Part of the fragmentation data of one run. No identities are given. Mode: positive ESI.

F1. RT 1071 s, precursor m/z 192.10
100.9584(999)

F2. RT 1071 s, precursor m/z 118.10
58.0647(999)
58.9420(31)
59.0722(340)
59.9300(158)
61.9232(32)
61.9297(64)
71.9289(34)
72.9385(133)
76.9328(192)
89.9012(13)

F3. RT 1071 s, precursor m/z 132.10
61.9243(17)
62.9285(999)
90.9016(261)
102.9516(87)
103.9549(267)

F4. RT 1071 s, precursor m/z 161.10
77.0402(60)
79.0516(368)
91.0583(592)
105.0692(530)
133.0644(596)
146.0822(999)

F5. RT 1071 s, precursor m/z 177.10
91.0505(24)
94.8989(227)
94.9063(255)
105.0707(52)
115.0552(55)
121.0312(112)
128.0659(115)
135.9254(999)
149.0234(519)

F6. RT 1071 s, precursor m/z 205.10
77.0359(395)
79.0523(160)
123.0797(999)
149.0289(220)
190.1192(124)

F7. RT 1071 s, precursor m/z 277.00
217.8656(999)

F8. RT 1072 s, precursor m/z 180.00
73.0300(445)
92.0547(999)
108.0878(541)

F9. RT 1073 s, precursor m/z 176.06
160.1064(999)

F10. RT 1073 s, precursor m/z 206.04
121.1022(868)
160.0966(999)

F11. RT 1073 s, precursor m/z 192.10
105.0702(999)

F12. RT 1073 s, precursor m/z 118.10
57.9356(16)
58.0653(999)
58.9427(76)
59.0730(406)
59.9280(130)
61.9259(145)
71.9295(78)
72.9360(74)
76.9331(195)
98.9568(71)

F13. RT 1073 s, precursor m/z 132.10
55.9352(51)
61.9256(54)
62.9280(999)
63.9248(37)
90.9019(268)
90.9364(65)
102.9548(46)
103.9543(425)

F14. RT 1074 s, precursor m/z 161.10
74.9383(188)
77.0380(48)
91.0534(207)
105.0688(56)
114.9601(116)
119.0825(178)
133.0656(658)
133.0975(94)
145.0741(98)
146.0806(131)
146.0858(295)
161.0990(999)

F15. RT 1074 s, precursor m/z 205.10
72.0451(278)
91.0555(312)
93.0688(474)
93.0745(158)
117.9617(178)
123.0795(726)
149.0243(999)

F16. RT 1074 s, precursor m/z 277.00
119.0466(237)
129.8820(371)
235.1633(999)

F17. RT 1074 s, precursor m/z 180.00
66.9477(999)

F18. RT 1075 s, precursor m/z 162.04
57.9339(79)
60.0430(20)
73.0289(999)
99.9761(104)
116.0714(684)
127.9757(118)
143.9689(62)
146.0941(189)
147.0833(126)

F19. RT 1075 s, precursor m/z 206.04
206.0874(999)

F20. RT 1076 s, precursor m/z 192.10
91.0590(999)

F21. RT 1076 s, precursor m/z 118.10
57.0563(24)
57.9398(37)
58.0650(999)
59.0724(326)
59.9303(151)
61.9285(89)
72.9352(55)
76.9311(307)
89.9330(61)
98.9611(64)

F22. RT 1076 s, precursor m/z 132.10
61.9285(97)
62.9290(999)
63.9266(16)
90.9057(185)
103.9544(282)

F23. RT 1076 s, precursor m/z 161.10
91.0561(631)
93.0716(239)
105.0681(424)
115.0510(355)
118.0392(180)
119.0833(406)
131.0628(379)
133.0659(763)
133.1028(95)
146.0826(999)

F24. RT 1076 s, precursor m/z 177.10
55.9354(117)
59.9299(304)
65.0397(211)
77.0393(138)
91.0522(100)
93.0314(50)
93.0382(101)
94.9006(953)
121.0261(58)
131.0474(180)
135.9266(859)
149.0285(999)
159.0819(66)

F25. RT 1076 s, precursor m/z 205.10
117.9602(348)
149.0204(999)

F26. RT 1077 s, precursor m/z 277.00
121.1030(413)
217.8669(138)
231.1810(999)
235.1655(575)
262.0879(608)

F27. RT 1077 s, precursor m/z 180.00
120.0846(938)
136.0840(999)

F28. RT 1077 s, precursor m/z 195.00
51.0258(45)
65.0372(25)
68.9971(104)
77.0393(672)
91.0576(60)
93.0339(141)
95.0486(999)
121.0290(759)
149.0585(373)
163.0761(214)
167.0715(799)
177.0929(84)

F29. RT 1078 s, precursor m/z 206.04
206.0977(999)

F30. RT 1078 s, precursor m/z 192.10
192.1106(999)
192.1370(500)

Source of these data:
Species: Mus musculus
Mass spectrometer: ABI Sciex 5600 TripleTOF
Treatment: none (chow diet)
Genotype: wild type
Material: serum
Dataset: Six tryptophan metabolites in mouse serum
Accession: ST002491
